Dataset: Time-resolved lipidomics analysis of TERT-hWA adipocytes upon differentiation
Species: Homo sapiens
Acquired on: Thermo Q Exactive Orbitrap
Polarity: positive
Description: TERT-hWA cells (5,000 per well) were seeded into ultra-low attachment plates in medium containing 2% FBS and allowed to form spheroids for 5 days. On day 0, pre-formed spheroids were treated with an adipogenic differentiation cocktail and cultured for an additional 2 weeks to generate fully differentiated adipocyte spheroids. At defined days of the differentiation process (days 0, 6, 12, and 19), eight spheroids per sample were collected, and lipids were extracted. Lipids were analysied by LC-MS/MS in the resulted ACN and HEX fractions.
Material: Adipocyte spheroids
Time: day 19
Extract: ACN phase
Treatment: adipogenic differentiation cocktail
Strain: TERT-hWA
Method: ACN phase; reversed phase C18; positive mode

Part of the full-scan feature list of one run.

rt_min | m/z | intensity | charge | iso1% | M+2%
28.27 | 315.2535 | 1.6e5 | - | - | -
28.27 | 289.9319 | 1.3e5 | - | - | -
28.27 | 252.1891 | 1.1e5 | - | - | -
28.27 | 469.3937 | 1.1e5 | - | - | -
28.27 | 479.3937 | 1.1e5 | - | - | -
28.27 | 270.2795 | 1.1e5 | - | - | -
28.27 | 284.2668 | 9.7e4 | - | - | -
28.31 | 274.1652 | 1.4e5 | - | - | -
28.31 | 255.1959 | 1.2e5 | - | - | -
28.31 | 338.2322 | 9.3e4 | - | - | -
28.36 | 450.3585 | 1.6e5 | - | - | -
28.36 | 336.2021 | 1.2e5 | - | - | -
28.36 | 366.2644 | 1.2e5 | - | - | -
28.36 | 357.9194 | 7.5e4 | - | - | -
28.36 | 279.1436 | 5.3e4 | - | - | -
28.36 | 307.1891 | 4.7e4 | - | - | -
28.40 | 513.4200 | 9.2e4 | - | - | -
28.40 | 279.1210 | 7.2e4 | - | - | -
28.40 | 322.2957 | 5.9e4 | - | - | -
28.40 | 371.1014 | 5.6e4 | - | - | -
28.40 | 389.2688 | 5.2e4 | - | - | -
28.44 | 428.1995 | 1.4e5 | - | - | -
28.44 | 309.2276 | 1.2e5 | - | - | -
28.44 | 470.8126 | 7.6e4 | - | - | -
28.44 | 349.2373 | 6.5e4 | - | - | -
28.44 | 336.2384 | 5.4e4 | - | - | -
28.44 | 353.1942 | 5.4e4 | - | - | -
28.44 | 365.1938 | 5.3e4 | - | - | -
28.49 | 613.1842 | 6.3e4 | - | - | -
28.49 | 346.0321 | 6.1e4 | - | - | -
28.49 | 410.9403 | 5.9e4 | - | - | -
28.53 | 644.4955 | 1.1e5 | - | - | -
28.53 | 264.9102 | 7.9e4 | - | - | -
28.53 | 334.2954 | 6.0e4 | - | - | -
28.53 | 402.3583 | 5.5e4 | - | - | -
28.53 | 300.1140 | 4.7e4 | - | - | -
28.58 | 414.3135 | 1.7e5 | - | - | -
28.58 | 281.1654 | 1.4e5 | - | - | -
28.58 | 352.2483 | 1.3e5 | - | - | -
28.58 | 470.2466 | 9.9e4 | - | - | -
28.58 | 562.5207 | 9.1e4 | - | - | -
28.58 | 364.2336 | 8.8e4 | - | - | -
28.58 | 557.4462 | 8.1e4 | - | - | -
28.58 | 297.2793 | 7.7e4 | - | - | -
28.58 | 750.5595 | 7.2e4 | - | - | -
28.58 | 555.1773 | 6.2e4 | - | - | -
28.58 | 374.0636 | 5.6e4 | - | - | -
28.58 | 350.2178 | 5.6e4 | - | - | -
28.58 | 263.1637 | 5.2e4 | - | - | -
28.58 | 286.1654 | 5.1e4 | - | - | -
28.62 | 257.1903 | 1.5e5 | - | - | -
28.62 | 422.2905 | 9.5e4 | - | - | -
28.62 | 497.4251 | 8.8e4 | - | - | -
28.62 | 315.1500 | 8.3e4 | - | - | -
28.62 | 274.1887 | 7.4e4 | - | - | -
28.62 | 261.1313 | 6.9e4 | - | - | -
28.62 | 363.3113 | 4.9e4 | - | - | -
28.67 | 319.2248 | 1.8e5 | - | - | -
28.67 | 320.2072 | 1.0e5 | - | - | -
28.67 | 320.2436 | 8.5e4 | - | - | -
28.67 | 386.9191 | 7.2e4 | - | - | -
28.67 | 362.2273 | 7.1e4 | - | - | -
28.67 | 290.9527 | 6.9e4 | - | - | -
28.67 | 468.8157 | 6.5e4 | - | - | -
28.67 | 319.2847 | 6.5e4 | - | - | -
28.67 | 316.2122 | 6.3e4 | - | - | -
28.67 | 439.8726 | 4.4e4 | - | - | -
28.71 | 334.1864 | 1.5e5 | - | - | -
28.71 | 513.3720 | 7.6e4 | - | - | -
28.71 | 305.2455 | 5.4e4 | - | - | -
28.71 | 389.1125 | 5.1e4 | - | - | -
28.71 | 408.3326 | 5.0e4 | - | - | -
28.71 | 308.1710 | 4.9e4 | - | - | -
28.71 | 267.2687 | 4.8e4 | - | - | -
28.71 | 478.9277 | 4.4e4 | - | - | -
28.75 | 290.1603 | 1.1e5 | - | - | -
28.80 | 295.1900 | 6.7e4 | - | - | -
28.80 | 405.2640 | 5.1e4 | - | - | -
28.80 | 281.1001 | 4.6e4 | - | - | -
28.84 | 326.2544 | 6.2e4 | - | - | -
28.84 | 300.2171 | 5.7e4 | - | - | -
28.84 | 258.2070 | 5.1e4 | - | - | -
28.89 | 260.1861 | 1.5e5 | - | - | -
28.89 | 313.2740 | 1.1e5 | - | - | -
28.89 | 541.4513 | 8.0e4 | - | - | -
28.89 | 310.2007 | 7.4e4 | - | - | -
28.89 | 252.0508 | 6.9e4 | - | - | -
28.89 | 355.2820 | 6.8e4 | - | - | -
28.89 | 353.2303 | 5.6e4 | - | - | -
28.93 | 256.2639 | 1.3e5 | - | - | -
28.93 | 326.2691 | 9.9e4 | - | - | -
28.93 | 268.1758 | 7.8e4 | - | - | -
28.93 | 327.3821 | 7.2e4 | - | - | -
28.93 | 563.8223 | 5.7e4 | - | - | -
28.93 | 409.9183 | 5.2e4 | - | - | -
28.93 | 350.2179 | 4.9e4 | - | - | -
28.93 | 284.2223 | 4.6e4 | - | - | -
28.98 | 368.2925 | 8.1e4 | - | - | -
28.98 | 309.2840 | 6.1e4 | - | - | -
28.98 | 456.2303 | 5.7e4 | - | - | -
29.02 | 337.2352 | 9.0e4 | - | - | -
29.02 | 301.9885 | 6.3e4 | - | - | -
29.02 | 284.3315 | 6.2e4 | - | - | -
29.02 | 538.8007 | 5.3e4 | - | - | -
29.02 | 365.3462 | 5.0e4 | - | - | -
29.06 | 301.9008 | 1.2e5 | - | - | -
29.06 | 279.1803 | 6.9e4 | - | - | -
29.06 | 477.3334 | 6.0e4 | - | - | -
29.06 | 305.1721 | 5.1e4 | - | - | -
29.11 | 324.2750 | 1.4e5 | - | - | -
29.11 | 272.2225 | 7.0e4 | - | - | -
29.11 | 311.2948 | 6.2e4 | - | - | -
29.11 | 286.1654 | 5.2e4 | - | - | -
29.15 | 600.4690 | 1.8e5 | - | - | -
29.15 | 344.1049 | 1.3e5 | - | - | -
29.15 | 322.8687 | 5.6e4 | - | - | -
29.15 | 329.2106 | 4.9e4 | - | - | -
29.15 | 334.8374 | 4.8e4 | - | - | -
29.15 | 281.2109 | 4.7e4 | - | - | -
29.20 | 265.1421 | 9.4e4 | - | - | -
29.20 | 332.8402 | 5.9e4 | - | - | -
29.20 | 273.1391 | 5.9e4 | - | - | -
29.20 | 257.2115 | 5.6e4 | - | - | -
29.20 | 369.2974 | 5.4e4 | - | - | -
29.24 | 403.2333 | 1.9e5 | - | - | -
29.24 | 495.8346 | 7.0e4 | - | - | -
29.24 | 478.9274 | 6.4e4 | - | - | -
29.24 | 359.2054 | 4.5e4 | - | - | -
29.28 | 332.8973 | 6.9e4 | - | - | -
29.28 | 555.1777 | 5.0e4 | - | - | -
29.33 | 355.1734 | 7.8e4 | - | - | -
29.33 | 280.1756 | 5.8e4 | - | - | -
29.37 | 303.2898 | 8.9e4 | - | - | -
29.37 | 470.8125 | 6.5e4 | - | - | -
29.42 | 307.3043 | 5.8e4 | - | - | -
29.46 | 374.3271 | 7.0e4 | - | - | -
29.46 | 556.9444 | 5.0e4 | - | - | -
29.51 | 252.9976 | 1.6e5 | - | - | -
29.51 | 332.9995 | 1.1e5 | - | - | -
29.51 | 400.8848 | 7.4e4 | - | - | -
29.51 | 276.1448 | 6.8e4 | - | - | -
29.51 | 257.1750 | 6.6e4 | - | - | -
29.55 | 288.1808 | 1.2e5 | - | - | -
29.55 | 288.2255 | 8.7e4 | - | - | -
29.55 | 362.2271 | 6.3e4 | - | - | -
29.55 | 388.8596 | 6.2e4 | - | - | -
29.55 | 524.3959 | 5.9e4 | - | - | -
29.55 | 408.3324 | 5.1e4 | - | - | -
29.59 | 386.1518 | 1.4e5 | - | - | -
29.59 | 524.8348 | 5.8e4 | - | - | -
29.64 | 364.3426 | 1.9e5 | - | - | -
29.64 | 253.1051 | 7.4e4 | - | - | -
29.64 | 463.1317 | 6.6e4 | - | - | -
29.64 | 300.1811 | 6.5e4 | - | - | -
29.64 | 305.1722 | 5.4e4 | - | - | -
29.64 | 336.2384 | 5.4e4 | - | - | -
29.68 | 395.3567 | 1.3e5 | - | - | -
29.68 | 265.1802 | 1.2e5 | - | - | -
29.68 | 455.3141 | 7.3e4 | - | - | -
29.68 | 441.2107 | 7.3e4 | - | - | -
29.68 | 344.0352 | 6.2e4 | - | - | -
29.68 | 304.2126 | 5.8e4 | - | - | -
29.68 | 476.4192 | 5.5e4 | - | - | -
29.73 | 251.1636 | 1.1e5 | - | - | -
29.73 | 286.1653 | 5.9e4 | - | - | -
29.73 | 560.5218 | 5.7e4 | - | - | -
29.73 | 346.0321 | 5.6e4 | - | - | -
29.77 | 327.1419 | 1.9e5 | - | - | -
29.77 | 271.1532 | 1.1e5 | - | - | -
29.77 | 327.3821 | 6.6e4 | - | - | -
29.77 | 305.2455 | 5.8e4 | - | - | -
29.77 | 316.2122 | 5.6e4 | - | - | -
29.81 | 293.1364 | 8.7e4 | - | - | -
29.81 | 276.8788 | 8.2e4 | - | - | -
29.81 | 416.3743 | 5.8e4 | - | - | -
29.81 | 646.4599 | 5.7e4 | - | - | -
29.81 | 258.2069 | 5.5e4 | - | - | -
29.81 | 659.5143 | 4.8e4 | - | - | -
29.86 | 285.9650 | 1.2e5 | - | - | -
29.86 | 462.1473 | 8.3e4 | - | - | -
29.86 | 310.2006 | 6.5e4 | - | - | -
29.90 | 330.1914 | 5.5e4 | - | - | -
29.95 | 527.4358 | 1.5e5 | - | - | -
29.95 | 329.2112 | 4.9e4 | - | - | -
29.95 | 253.1207 | 4.7e4 | - | - | -
29.99 | 466.8758 | 1.6e5 | - | - | -
29.99 | 410.9405 | 5.5e4 | - | - | -
29.99 | 818.7813 | 5.0e4 | - | - | -
30.04 | 253.1420 | 1.2e5 | - | - | -
30.04 | 553.1986 | 7.8e4 | - | - | -
30.04 | 748.8545 | 5.4e4 | - | - | -
30.04 | 300.1140 | 5.4e4 | - | - | -
30.04 | 300.2538 | 4.8e4 | - | - | -
30.12 | 672.5266 | 7.1e4 | - | - | -
30.12 | 351.1783 | 6.8e4 | - | - | -
30.12 | 353.1941 | 6.1e4 | - | - | -
30.12 | 586.4536 | 6.1e4 | - | - | -
30.12 | 301.9884 | 5.7e4 | - | - | -
30.17 | 253.1802 | 1.7e5 | - | - | -
30.17 | 497.3982 | 7.9e4 | - | - | -
30.17 | 774.2743 | 6.7e4 | - | - | -
30.17 | 628.1940 | 6.5e4 | - | - | -
30.17 | 363.3113 | 5.0e4 | - | - | -
30.21 | 300.1811 | 7.2e4 | - | - | -
30.21 | 563.8224 | 6.0e4 | - | - | -
30.21 | 369.2976 | 5.5e4 | - | - | -
30.21 | 601.4723 | 5.3e4 | - | - | -
30.26 | 409.3727 | 9.2e4 | - | - | -
30.26 | 341.0940 | 7.5e4 | - | - | -
30.26 | 328.2485 | 5.7e4 | - | - | -
30.30 | 439.3831 | 1.7e5 | - | - | -
30.30 | 493.8947 | 6.5e4 | - | - | -
30.30 | 272.2225 | 6.2e4 | - | - | -
30.30 | 279.1941 | 5.7e4 | - | - | -
30.30 | 258.2069 | 5.2e4 | - | - | -
30.34 | 378.2129 | 1.5e5 | - | - | -
30.34 | 260.1498 | 1.0e5 | - | - | -
30.34 | 283.1904 | 9.5e4 | - | - | -
30.34 | 276.1810 | 7.7e4 | - | - | -
30.34 | 464.2936 | 7.7e4 | - | - | -
30.34 | 269.0746 | 6.4e4 | - | - | -
30.34 | 524.8350 | 6.1e4 | - | - | -
30.34 | 365.1939 | 6.0e4 | - | - | -
30.34 | 357.2037 | 5.6e4 | - | - | -
30.34 | 297.2057 | 5.1e4 | - | - | -
30.34 | 391.3114 | 4.5e4 | - | - | -
30.39 | 302.1966 | 1.1e5 | - | - | -
30.39 | 293.2100 | 8.3e4 | - | - | -
30.39 | 536.8037 | 6.4e4 | - | - | -
30.39 | 456.2304 | 6.1e4 | - | - | -
30.43 | 588.5532 | 5.3e4 | - | - | -
30.48 | 257.0999 | 7.8e4 | - | - | -
30.48 | 405.2641 | 5.9e4 | - | - | -
30.48 | 281.2106 | 4.9e4 | - | - | -
30.52 | 469.3299 | 1.3e5 | - | - | -
30.52 | 305.2526 | 1.2e5 | - | - | -
30.52 | 369.1891 | 1.2e5 | - | - | -
30.52 | 291.1569 | 5.8e4 | - | - | -
30.52 | 273.1391 | 5.7e4 | - | - | -
30.56 | 584.4742 | 1.5e5 | - | - | -
30.56 | 371.8853 | 5.6e4 | - | - | -
30.56 | 285.2062 | 4.8e4 | - | - | -
30.61 | 305.2457 | 6.6e4 | - | - | -
30.61 | 264.9102 | 6.1e4 | - | - | -
30.61 | 563.8224 | 5.7e4 | - | - | -
30.61 | 330.2643 | 5.6e4 | - | - | -
30.65 | 480.8415 | 1.4e5 | - | - | -
30.65 | 262.1654 | 1.2e5 | - | - | -
30.65 | 350.2181 | 6.1e4 | - | - | -
30.65 | 268.1992 | 5.7e4 | - | - | -
30.65 | 592.8213 | 4.8e4 | - | - | -
30.74 | 470.8124 | 5.8e4 | - | - | -
30.74 | 336.2384 | 5.7e4 | - | - | -
30.78 | 380.2285 | 6.3e4 | - | - | -
30.78 | 416.3742 | 6.1e4 | - | - | -
30.78 | 300.1138 | 5.4e4 | - | - | -
30.78 | 307.3041 | 5.0e4 | - | - | -
30.83 | 400.2336 | 9.2e4 | - | - | -
30.83 | 277.1781 | 7.1e4 | - | - | -
30.83 | 538.8007 | 5.6e4 | - | - | -
30.83 | 276.2619 | 5.2e4 | - | - | -
30.87 | 420.2602 | 7.3e4 | - | - | -
30.92 | 412.8538 | 1.6e5 | - | - | -
30.92 | 281.1365 | 9.9e4 | - | - | -
30.92 | 330.1914 | 5.3e4 | - | - | -
30.92 | 256.1625 | 4.7e4 | - | - | -
30.96 | 297.1314 | 1.2e5 | - | - | -
30.96 | 388.2548 | 7.2e4 | - | - | -
30.96 | 267.2687 | 5.0e4 | - | - | -
30.96 | 646.4605 | 4.7e4 | - | - | -
31.01 | 478.9276 | 7.4e4 | - | - | -
31.05 | 399.2501 | 7.3e4 | - | - | -
31.05 | 538.1462 | 6.8e4 | - | - | -
31.05 | 307.1520 | 5.6e4 | - | - | -
31.09 | 437.8759 | 1.9e5 | - | - | -
31.09 | 335.2216 | 1.4e5 | - | - | -
31.09 | 400.2976 | 7.7e4 | - | - | -
31.09 | 301.9885 | 6.1e4 | - | - | -
31.09 | 378.9009 | 5.1e4 | - | - | -
31.09 | 365.1941 | 5.0e4 | - | - | -
31.09 | 389.1126 | 4.7e4 | - | - | -
31.14 | 269.2480 | 1.8e5 | - | - | -
31.14 | 682.8073 | 1.2e5 | - | - | -
31.14 | 310.2231 | 7.1e4 | - | - | -
31.14 | 381.3413 | 6.3e4 | - | - | -
31.14 | 367.2103 | 6.0e4 | - | - | -
31.14 | 407.2795 | 6.0e4 | - | - | -
31.14 | 563.8225 | 5.6e4 | - | - | -
31.18 | 308.9406 | 1.3e5 | - | - | -
31.18 | 304.1759 | 1.1e5 | - | - | -
31.18 | 688.5215 | 4.9e4 | - | - | -
31.18 | 405.2645 | 4.7e4 | - | - | -
31.23 | 341.9302 | 7.7e4 | - | - | -
31.23 | 297.2057 | 5.9e4 | - | - | -
31.27 | 281.2478 | 1.3e5 | - | - | -
31.27 | 281.1000 | 4.9e4 | - | - | -
31.31 | 456.8475 | 6.2e4 | - | - | -
31.31 | 346.0321 | 5.5e4 | - | - | -
31.31 | 267.2687 | 5.3e4 | - | - | -
31.36 | 750.7946 | 9.0e4 | - | - | -
31.40 | 369.8883 | 1.6e5 | - | - | -
31.40 | 560.5218 | 5.9e4 | - | - | -
31.40 | 752.7919 | 5.6e4 | - | - | -
31.45 | 285.1313 | 1.8e5 | - | - | -
31.45 | 261.2429 | 1.2e5 | - | - | -
31.45 | 309.1314 | 1.1e5 | - | - | -
31.45 | 684.8043 | 9.1e4 | - | - | -
31.45 | 285.1693 | 8.2e4 | - | - | -
31.45 | 286.2017 | 7.7e4 | - | - | -
31.45 | 588.5533 | 6.4e4 | - | - | -
31.45 | 387.1362 | 6.2e4 | - | - | -
31.45 | 257.2115 | 5.8e4 | - | - | -
31.45 | 272.2588 | 5.7e4 | - | - | -
31.45 | 276.1447 | 5.4e4 | - | - | -
31.45 | 323.1824 | 5.1e4 | - | - | -
31.45 | 328.2485 | 4.9e4 | - | - | -
31.49 | 381.1891 | 9.8e4 | - | - | -
31.49 | 372.0664 | 5.2e4 | - | - | -
31.54 | 344.8662 | 1.4e5 | - | - | -
31.54 | 456.2305 | 6.9e4 | - | - | -
31.54 | 316.2122 | 6.2e4 | - | - | -
31.54 | 274.1716 | 5.4e4 | - | - | -
31.58 | 548.8292 | 1.4e5 | - | - | -
31.58 | 283.1756 | 6.7e4 | - | - | -
31.58 | 305.1722 | 6.1e4 | - | - | -
31.58 | 332.8971 | 5.0e4 | - | - | -
31.62 | 339.1419 | 1.3e5 | - | - | -
31.62 | 367.1733 | 1.1e5 | - | - | -
31.62 | 331.2236 | 9.9e4 | - | - | -
31.62 | 425.9071 | 7.2e4 | - | - | -
31.62 | 311.2206 | 7.1e4 | - | - | -
31.62 | 555.1775 | 6.7e4 | - | - | -
31.62 | 371.1015 | 5.6e4 | - | - | -
31.62 | 524.8349 | 5.5e4 | - | - | -
31.62 | 371.8851 | 5.3e4 | - | - | -
31.67 | 385.1543 | 9.0e4 | - | - | -
31.67 | 278.2694 | 8.2e4 | - | - | -
31.67 | 337.1626 | 7.7e4 | - | - | -
31.67 | 777.8134 | 6.5e4 | - | - | -
31.67 | 362.2274 | 5.4e4 | - | - | -
31.67 | 389.1125 | 5.1e4 | - | - | -
31.67 | 329.2105 | 4.9e4 | - | - | -
31.71 | 311.2562 | 1.3e5 | - | - | -
31.71 | 420.9688 | 1.1e5 | - | - | -
31.71 | 585.4502 | 7.1e4 | - | - | -
31.71 | 470.8126 | 5.9e4 | - | - | -
31.71 | 330.2641 | 5.4e4 | - | - | -
31.76 | 306.9436 | 1.4e5 | - | - | -
31.76 | 295.1520 | 1.2e5 | - | - | -
31.76 | 709.8260 | 7.7e4 | - | - | -
31.76 | 309.2839 | 6.4e4 | - | - | -
31.76 | 326.2545 | 6.3e4 | - | - | -
31.76 | 302.1595 | 5.8e4 | - | - | -
31.76 | 489.8767 | 5.7e4 | - | - | -
31.76 | 281.2109 | 5.2e4 | - | - | -
31.76 | 538.8005 | 4.8e4 | - | - | -
31.80 | 265.2167 | 1.9e5 | - | - | -
31.80 | 429.2618 | 1.3e5 | - | - | -
31.80 | 293.1963 | 1.0e5 | - | - | -
31.80 | 397.1841 | 8.7e4 | - | - | -
31.80 | 305.2455 | 6.3e4 | - | - | -
31.80 | 267.2320 | 6.2e4 | - | - | -
31.80 | 405.2644 | 5.9e4 | - | - | -
31.85 | 327.1786 | 1.2e5 | - | - | -
31.85 | 442.3020 | 1.0e5 | - | - | -
31.85 | 420.2603 | 6.7e4 | - | - | -
31.85 | 545.8942 | 5.5e4 | - | - | -
31.89 | 325.1628 | 1.3e5 | - | - | -
31.89 | 385.1842 | 1.2e5 | - | - | -
31.89 | 352.9835 | 1.0e5 | - | - | -
31.89 | 832.2420 | 6.3e4 | - | - | -
31.94 | 338.2692 | 1.4e5 | - | - | -
31.94 | 339.1785 | 6.2e4 | - | - | -
31.94 | 448.3510 | 6.1e4 | - | - | -
31.94 | 585.4771 | 5.7e4 | - | - | -
31.94 | 268.1992 | 5.2e4 | - | - | -
31.94 | 421.8890 | 5.0e4 | - | - | -
31.98 | 567.3221 | 1.4e5 | - | - | -
31.98 | 293.1731 | 1.3e5 | - | - | -
31.98 | 411.1729 | 1.3e5 | - | - | -
31.98 | 286.9077 | 1.1e5 | - | - | -
31.98 | 255.1212 | 9.3e4 | - | - | -
31.98 | 301.1636 | 6.8e4 | - | - | -
31.98 | 439.8725 | 6.7e4 | - | - | -
31.98 | 498.4007 | 6.1e4 | - | - | -
31.98 | 738.8261 | 6.0e4 | - | - | -
31.98 | 372.0664 | 5.9e4 | - | - | -
31.98 | 329.1952 | 5.2e4 | - | - | -
31.98 | 276.1448 | 4.9e4 | - | - | -
32.03 | 341.1576 | 1.8e5 | - | - | -
32.03 | 251.1264 | 1.4e5 | - | - | -
32.03 | 343.1734 | 1.0e5 | - | - | -
32.03 | 556.9443 | 7.9e4 | - | - | -
32.03 | 310.2005 | 6.8e4 | - | - | -
32.03 | 374.3270 | 5.9e4 | - | - | -
32.07 | 616.8166 | 1.1e5 | - | - | -
32.07 | 646.4602 | 5.8e4 | - | - | -
32.07 | 330.2642 | 5.6e4 | - | - | -
32.07 | 974.8141 | 5.6e4 | - | - | -
32.07 | 803.5437 | 5.2e4 | - | - | -
